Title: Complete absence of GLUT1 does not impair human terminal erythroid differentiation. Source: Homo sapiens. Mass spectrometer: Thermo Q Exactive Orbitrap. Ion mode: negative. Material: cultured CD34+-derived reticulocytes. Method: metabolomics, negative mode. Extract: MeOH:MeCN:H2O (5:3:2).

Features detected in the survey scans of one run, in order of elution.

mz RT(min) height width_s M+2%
408.9118 4.04 3.1e3 7 -
344.8750 4.04 3.0e3 6 -
247.9374 4.04 2.6e3 9 -
222.9152 4.04 2.6e3 7 -
260.9755 4.04 1.8e3 4 -
378.9220 4.05 7.0e3 7 -
262.9550 4.05 6.7e3 10 -
416.8990 4.05 5.3e3 7 -
368.9191 4.05 3.9e3 8 -
207.8972 4.05 3.7e3 9 -
460.9253 4.05 3.0e3 4 -
200.8884 4.05 2.8e3 7 -
597.0984 4.05 2.2e3 5 -
218.9492 4.06 2.7e4 13 -
338.9296 4.06 1.3e4 8 -
206.9281 4.06 1.3e4 10 -
268.9242 4.06 1.3e4 9 -
230.9470 4.06 8.1e3 10 -
392.9379 4.06 5.8e3 8 -
324.9138 4.06 5.8e3 9 -
206.9491 4.06 4.4e3 9 -
330.9997 4.06 3.9e3 6 -
382.9559 4.06 3.8e3 8 -
330.8978 4.06 3.1e3 9 -
202.9518 4.06 2.8e3 9 -
498.8438 4.06 1.9e3 3 -
314.9685 4.07 1.3e4 10 -
336.9293 4.07 2.6e3 6 -
168.9719 4.07 2.5e3 11 -
274.9162 4.07 2.4e3 9 -
249.9553 4.07 2.1e3 9 -
300.9527 4.08 1.0e4 9 -
258.9421 4.08 9.2e3 14 -
400.8676 4.08 7.4e3 8 -
354.9035 4.08 4.6e3 10 -
233.9684 4.08 2.3e3 11 -
436.9638 4.08 2.2e3 7 -
386.9426 4.08 2.1e3 5 -
256.8532 4.08 1.9e3 7 -
362.8910 4.08 6.4e3 10 -
157.0106 4.08 5.1e3 13 -
184.9490 4.08 4.1e3 14 -
226.9308 4.08 3.3e3 10 -
78.9172 4.08 2.8e3 13 -
147.0187 4.08 2.3e3 12 -
340.7955 4.08 2.2e3 4 -
340.8878 4.08 2.1e3 7 -
80.9152 4.09 2.6e3 8 -
180.9719 4.09 2.4e3 14 -
184.9588 4.09 2.0e3 8 -
262.9759 4.09 2.0e3 9 -
284.2673 4.09 1.8e3 5 -
116.0702 4.09 1.6e3 6 -
144.0652 4.09 1.6e3 3 -
99.9241 4.10 1.0e4 16 -
254.9261 4.10 4.9e3 11 -
112.0025 4.10 2.5e3 14 -
250.1445 4.10 1.7e3 4 -
244.8971 4.11 3.3e3 14 -
271.8609 4.11 2.7e3 5 -
161.9343 4.11 2.4e3 5 -
366.8701 4.11 2.3e3 7 -
274.8858 4.11 2.2e3 7 -
158.9377 4.11 1.7e3 3 -
141.0696 4.11 1.7e3 6 -
74.0231 4.12 1.8e3 5 -
176.9481 4.13 2.0e3 7 -
121.0280 4.14 2.9e4 7 -
78.9574 4.14 1.8e4 14 -
207.9443 4.14 2.0e3 4 -
127.0750 4.14 1.6e3 7 -
197.0034 4.14 1.4e3 3 -
127.0134 4.14 2.1e3 17 -
240.0636 4.15 2.6e3 9 -
123.0549 4.15 2.0e3 12 -
114.0546 4.15 1.4e3 4 -
803.1967 4.16 2.1e3 4 -
180.8894 4.16 2.0e3 13 -
177.8879 4.16 2.0e3 24 -
158.9774 4.16 1.7e3 3 -
163.0025 4.17 2.2e3 11 -
130.0495 4.17 2.1e3 16 -
125.0229 4.17 1.9e3 22 -
281.2484 4.17 1.8e3 3 -
318.8478 4.17 1.5e3 3 -
164.8880 4.17 1.5e3 5 -
194.9389 4.18 2.3e3 16 -
99.0071 4.18 1.5e3 3 -
235.8713 4.18 1.4e3 6 -
250.8667 4.19 2.0e3 16 -
305.1972 4.19 1.6e3 28 -
298.0465 4.19 1.6e3 4 -
132.0553 4.20 1.5e3 7 -
158.8919 4.20 1.1e4 5 -
394.8661 4.20 1.7e3 9 -
242.8668 4.20 1.5e3 33 -
684.1724 4.21 1.8e3 7 -
250.1445 4.21 1.7e3 12 -
183.1017 4.21 1.6e3 3 -
434.9481 4.21 1.4e3 4 -
